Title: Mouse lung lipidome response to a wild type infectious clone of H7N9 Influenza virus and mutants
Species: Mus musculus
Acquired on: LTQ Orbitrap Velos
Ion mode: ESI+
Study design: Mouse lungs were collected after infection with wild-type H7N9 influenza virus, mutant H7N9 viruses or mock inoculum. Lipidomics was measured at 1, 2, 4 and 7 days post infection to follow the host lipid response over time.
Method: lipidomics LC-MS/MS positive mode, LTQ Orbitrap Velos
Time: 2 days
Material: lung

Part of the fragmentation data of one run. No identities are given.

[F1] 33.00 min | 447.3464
{"masses": [117.010, 147.020, 149.023, 149.046, 189.031, 245.094, 259.012, 343.019, 361.026, 391.105], "heights": [0.78, 0.46, 1.00, 0.17, 0.33, 0.29, 0.35, 0.21, 0.24, 0.47]}

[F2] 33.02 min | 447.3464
{"masses": [99.103, 141.051, 149.050, 289.104, 307.198, 391.236, 402.205, 429.233, 430.219, 431.067], "heights": [0.14, 0.69, 0.06, 1.00, 0.37, 0.21, 0.07, 0.16, 0.07, 0.65]}

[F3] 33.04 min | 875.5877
{"masses": [153.126, 163.112, 184.073, 205.158, 212.066, 219.174, 286.992, 334.176, 552.342, 770.509], "heights": [0.06, 0.08, 0.63, 0.16, 0.09, 1.00, 0.05, 0.75, 0.46, 0.28]}

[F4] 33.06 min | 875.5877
{"masses": [394.282, 496.382, 552.351, 584.361, 690.639, 714.512, 770.557, 802.646, 819.721, 843.638], "heights": [0.08, 0.09, 0.56, 0.12, 0.15, 0.32, 1.00, 0.12, 0.11, 0.12]}

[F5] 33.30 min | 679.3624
{"masses": [605.705, 606.453, 619.488, 621.402, 623.329, 633.783, 634.576, 660.700, 661.620, 662.622], "heights": [0.37, 0.53, 0.20, 0.73, 0.16, 0.14, 0.14, 0.37, 1.00, 0.45]}

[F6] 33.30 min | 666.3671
{"masses": [271.206, 279.115, 335.178, 433.155, 453.123, 509.185, 510.189, 565.249, 621.311, 622.314], "heights": [0.09, 0.11, 0.12, 0.08, 0.11, 0.47, 0.13, 0.14, 1.00, 0.38]}

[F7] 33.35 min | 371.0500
{"masses": [116.968, 118.984, 159.015, 192.897, 195.036, 268.950, 310.997, 329.007, 353.044, 371.055], "heights": [0.14, 0.02, 0.03, 0.03, 1.00, 0.08, 0.10, 0.11, 0.04, 0.06]}

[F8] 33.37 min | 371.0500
{"masses": [129.030, 146.996, 195.098, 241.159, 259.173, 295.005, 310.996, 329.002, 353.144, 355.079], "heights": [0.19, 0.16, 0.19, 0.20, 0.59, 0.10, 0.10, 1.00, 0.32, 0.84]}

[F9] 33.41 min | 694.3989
{"masses": [184.030, 509.563, 551.552, 621.314, 622.372, 631.627, 658.356, 675.896, 676.601, 677.466], "heights": [0.17, 0.22, 0.25, 1.00, 0.12, 0.13, 0.17, 0.16, 0.28, 0.13]}

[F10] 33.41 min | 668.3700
{"masses": [280.118, 336.180, 337.183, 434.158, 455.129, 510.188, 511.191, 567.253, 622.313, 623.316], "heights": [0.04, 0.05, 0.03, 0.03, 0.04, 0.15, 0.26, 0.10, 0.12, 1.00]}

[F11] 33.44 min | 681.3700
{"masses": [496.576, 539.441, 617.630, 618.571, 621.450, 622.337, 635.849, 636.615, 663.048, 663.737], "heights": [0.12, 0.14, 0.14, 0.13, 0.58, 1.00, 0.12, 0.29, 0.29, 0.29]}

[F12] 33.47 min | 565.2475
{"masses": [215.046, 241.120, 271.150, 279.049, 335.156, 453.097, 509.167, 509.870], "heights": [0.04, 0.04, 0.10, 0.05, 0.17, 0.06, 1.00, 0.04]}

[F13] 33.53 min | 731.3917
{"masses": [108.145, 184.073, 185.076, 304.183, 390.292, 450.886, 476.154, 481.280, 552.561, 688.046], "heights": [0.04, 1.00, 0.09, 0.04, 0.04, 0.04, 0.04, 0.14, 0.05, 0.04]}

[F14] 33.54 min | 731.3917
{"masses": [183.984, 481.397, 590.451, 633.632, 646.558, 671.384, 675.331, 686.235, 712.785, 713.606], "heights": [1.00, 0.93, 0.29, 0.16, 0.13, 0.21, 0.16, 0.30, 0.22, 0.65]}

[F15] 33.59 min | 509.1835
{"masses": [223.121, 241.119, 279.138, 297.170, 397.145, 453.132, 453.963], "heights": [0.23, 0.02, 0.14, 0.03, 0.09, 1.00, 0.08]}

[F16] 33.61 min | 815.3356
{"masses": [184.008, 194.989, 195.987, 337.229, 621.551, 630.623, 631.601, 675.614, 797.643, 798.624], "heights": [0.49, 1.00, 0.20, 0.37, 0.11, 0.36, 0.83, 0.12, 0.20, 0.53]}

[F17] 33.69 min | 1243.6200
{"masses": [510.154, 621.468, 622.421, 623.413, 624.028, 659.565, 959.637, 1036.636, 1085.223, 1160.953], "heights": [0.12, 0.65, 0.92, 1.00, 0.08, 0.06, 0.09, 0.11, 0.06, 0.05]}

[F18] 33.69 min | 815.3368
{"masses": [116.968, 184.073, 185.076, 195.036, 207.997, 565.236, 630.553], "heights": [0.38, 0.76, 0.04, 1.00, 0.03, 0.02, 0.04]}

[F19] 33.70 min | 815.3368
{"masses": [184.037, 195.031, 629.613, 630.597, 674.643, 755.610, 796.665, 797.705], "heights": [0.16, 1.00, 0.22, 0.56, 0.03, 0.02, 0.09, 0.07]}

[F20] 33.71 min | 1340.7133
{"masses": [677.513, 719.368, 720.372, 923.231, 1019.678, 1143.106, 1199.561, 1233.172, 1282.436, 1296.351], "heights": [0.10, 1.00, 0.49, 0.09, 0.09, 0.08, 0.10, 0.05, 0.05, 0.13]}

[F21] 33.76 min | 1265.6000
{"masses": [643.356, 644.330, 645.326, 646.322], "heights": [0.55, 1.00, 0.57, 0.02]}

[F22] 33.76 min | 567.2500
{"masses": [223.052, 224.055, 272.209, 273.212, 279.115, 280.118, 379.097, 455.129, 511.191, 567.253], "heights": [0.42, 0.38, 0.25, 0.26, 0.21, 0.28, 0.21, 0.34, 0.68, 1.00]}

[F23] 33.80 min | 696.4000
{"masses": [511.470, 621.347, 622.439, 623.451, 637.361, 638.402, 651.425, 654.392, 678.427, 679.571], "heights": [0.08, 1.00, 0.09, 0.18, 0.06, 0.09, 0.16, 0.06, 0.22, 0.12]}

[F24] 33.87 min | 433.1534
{"masses": [215.098, 223.007, 244.955, 279.106, 320.974, 322.932, 335.140, 377.066, 377.755, 433.159], "heights": [0.10, 0.09, 0.13, 0.24, 0.33, 0.03, 0.03, 1.00, 0.05, 0.36]}

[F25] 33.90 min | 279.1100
{"masses": [149.043, 159.136, 187.100, 193.096, 205.049, 215.120, 221.134, 223.046, 223.858, 261.180], "heights": [0.05, 0.03, 0.06, 0.05, 0.26, 0.29, 0.02, 1.00, 0.03, 0.08]}

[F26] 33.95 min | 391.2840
{"masses": [113.069, 148.943, 166.920, 233.182, 261.169, 279.109, 373.330], "heights": [0.37, 0.99, 0.19, 0.03, 0.19, 1.00, 0.08]}

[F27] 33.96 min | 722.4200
{"masses": [100.112, 101.115, 184.073, 623.316], "heights": [1.00, 0.29, 0.15, 0.06]}

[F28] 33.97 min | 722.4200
{"masses": [184.053, 468.422, 478.480, 496.421, 621.426, 622.376, 623.385, 681.244, 704.613, 705.597], "heights": [0.12, 0.07, 0.16, 0.36, 0.07, 0.34, 1.00, 0.07, 0.25, 0.10]}

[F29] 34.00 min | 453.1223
{"masses": [143.086, 159.081, 175.016, 205.041, 223.052, 241.062, 279.115, 297.125, 397.061, 453.123], "heights": [0.04, 0.07, 0.05, 0.04, 1.00, 0.28, 0.08, 0.05, 0.37, 0.36]}

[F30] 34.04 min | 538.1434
{"masses": [281.033, 282.059, 283.029, 475.438, 492.433, 493.408, 505.103, 520.579, 521.201, 522.098], "heights": [0.09, 0.04, 0.11, 0.03, 0.03, 0.13, 0.37, 0.12, 1.00, 0.03]}
